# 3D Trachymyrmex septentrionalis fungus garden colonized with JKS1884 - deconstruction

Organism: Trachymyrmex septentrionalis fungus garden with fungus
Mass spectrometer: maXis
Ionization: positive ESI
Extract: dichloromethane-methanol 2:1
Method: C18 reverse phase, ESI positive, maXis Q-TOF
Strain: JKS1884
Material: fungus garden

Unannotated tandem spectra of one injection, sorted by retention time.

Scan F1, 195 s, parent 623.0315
{287.9480, 45} {289.9436, 71} {290.9280, 41} {329.9569, 51} {331.9533, 126} {351.9586, 96} {353.9555, 46} {393.9694, 230} {395.9669, 45} {413.9753, 138} {415.9701, 138} {455.9849, 212} {457.9805, 55} {475.9932, 242} {477.9885, 437} {478.9874, 51} {540.0063, 992} {541.0073, 119} {558.0161, 331} {623.0319, 999}

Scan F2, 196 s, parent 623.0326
{269.9362, 45} {287.9458, 51} {289.9427, 76} {290.9263, 44} {329.9565, 40} {331.9538, 118} {333.9493, 49} {351.9603, 99} {353.9545, 57} {393.9700, 228} {395.9634, 43} {413.9765, 151} {415.9699, 137} {455.9873, 166} {457.9839, 58} {475.9930, 232} {477.9885, 402} {478.9876, 46} {540.0052, 999} {541.0087, 111} {558.0164, 297} {623.0316, 948}

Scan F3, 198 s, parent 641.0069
{140.0685, 53} {189.1696, 71} {195.1110, 99} {208.0600, 57} {213.1073, 53} {215.1135, 80} {229.0169, 67} {235.0767, 63} {249.0915, 62} {307.1513, 57} {310.1809, 108} {331.1381, 56} {375.1744, 79} {381.1292, 61} {394.1262, 63} {397.1426, 61} {401.1505, 83} {417.1882, 66} {499.9748, 57} {518.0233, 54} {552.0492, 53} {582.0189, 105} {602.0200, 999} {603.0228, 87} {610.6996, 72} {616.2242, 75} {639.1714, 87} {640.9976, 90}

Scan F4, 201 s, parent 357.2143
{99.0468, 96} {115.0404, 214} {123.1205, 219} {139.0264, 67} {145.0474, 144} {145.1004, 74} {159.0643, 204} {178.0365, 93} {180.1230, 80} {189.0944, 71} {202.1074, 706} {203.1107, 152} {212.0305, 67} {212.1158, 72} {216.1237, 999} {217.1246, 107} {228.1218, 147} {242.1284, 83} {242.2113, 80} {245.1429, 88} {249.0926, 70} {269.1015, 82} {292.0369, 68} {298.2030, 155} {312.1051, 73} {324.2208, 103} {325.2158, 70} {355.0884, 153}

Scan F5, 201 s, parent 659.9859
{110.0735, 54} {139.0553, 65} {145.0997, 55} {155.0428, 82} {157.0888, 65} {169.1411, 56} {178.0883, 74} {203.1008, 61} {211.1815, 58} {213.1269, 122} {231.0936, 62} {239.0763, 74} {250.0727, 56} {271.1511, 78} {271.8353, 63} {287.0475, 55} {293.1286, 999} {294.1310, 133} {295.1338, 88} {341.1201, 76} {349.1707, 65} {382.1850, 64} {389.1963, 92} {474.1712, 65} {491.1599, 60} {519.2055, 59} {524.2094, 58} {602.0253, 153}

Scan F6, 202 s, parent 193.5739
{108.0659, 118} {128.0576, 115} {135.0441, 999} {141.0208, 99} {145.1391, 134} {147.1211, 115} {154.0381, 143} {164.0501, 102} {165.0522, 125} {171.1232, 129} {173.0575, 270} {182.0649, 444} {189.0543, 116}

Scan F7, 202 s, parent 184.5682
{97.9731, 681} {105.0717, 625} {115.9618, 747} {116.9713, 681} {128.9559, 999} {136.9558, 504} {138.1259, 579} {139.0058, 765} {153.1370, 579} {155.0608, 663} {159.9679, 570} {177.0262, 504}

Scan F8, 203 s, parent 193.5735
{95.0810, 219} {98.0920, 238} {107.0494, 169} {127.0185, 152} {135.0455, 924} {135.0942, 196} {145.0321, 183} {147.9549, 160} {150.0188, 185} {154.0336, 396} {155.0062, 208} {155.0478, 288} {163.0382, 172} {165.0375, 188} {173.0235, 147} {173.0606, 365} {174.0486, 196} {174.0734, 260} {176.0711, 227} {182.0654, 999} {182.1876, 210} {182.9987, 152}

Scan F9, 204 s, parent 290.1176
{233.0498, 76} {236.0553, 999} {237.0606, 43} {242.0545, 140} {262.0865, 76} {271.0918, 88} {290.1163, 85}

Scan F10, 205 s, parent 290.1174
{120.0817, 55} {121.1016, 69} {126.0572, 43} {130.0604, 51} {135.1155, 54} {136.0518, 50} {145.0565, 51} {150.0646, 58} {162.0621, 45} {165.1045, 42} {174.1309, 43} {178.1516, 53} {183.0064, 48} {193.1328, 57} {196.1113, 57} {197.0796, 45} {202.1049, 230} {203.1029, 51} {205.0779, 49} {222.0439, 40} {226.0481, 46} {229.0579, 48} {233.0934, 51} {233.1201, 41} {236.0558, 999} {243.0543, 47} {268.1323, 57} {284.9259, 48}

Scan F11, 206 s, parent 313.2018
{100.1131, 759} {101.1165, 198} {110.0957, 58} {124.0817, 76} {146.1187, 999} {147.1174, 122} {160.1109, 84} {163.1215, 63} {173.1315, 108} {178.1616, 88} {180.0904, 108} {184.0802, 59} {188.1443, 363} {189.0946, 92} {190.0480, 70} {200.1440, 148} {226.1242, 71} {228.1380, 157} {230.1366, 103} {254.1139, 174} {260.0629, 57} {263.1124, 90} {267.0959, 66} {291.1141, 87} {295.0342, 60} {305.1281, 122} {309.1231, 337} {311.1837, 171}

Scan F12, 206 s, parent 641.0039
{126.0620, 77} {127.0422, 53} {179.0676, 53} {186.0895, 61} {213.1237, 72} {214.1206, 62} {234.0469, 48} {236.1105, 58} {240.0447, 63} {292.1732, 51} {303.0837, 69} {345.1751, 52} {352.2178, 59} {355.1579, 55} {358.0818, 53} {362.1640, 55} {383.1213, 77} {395.1536, 53} {398.9659, 55} {414.9732, 50} {467.2787, 61} {487.2718, 53} {582.0014, 65} {583.2411, 57} {601.9402, 103} {602.0198, 999} {603.0248, 138} {622.0500, 72}
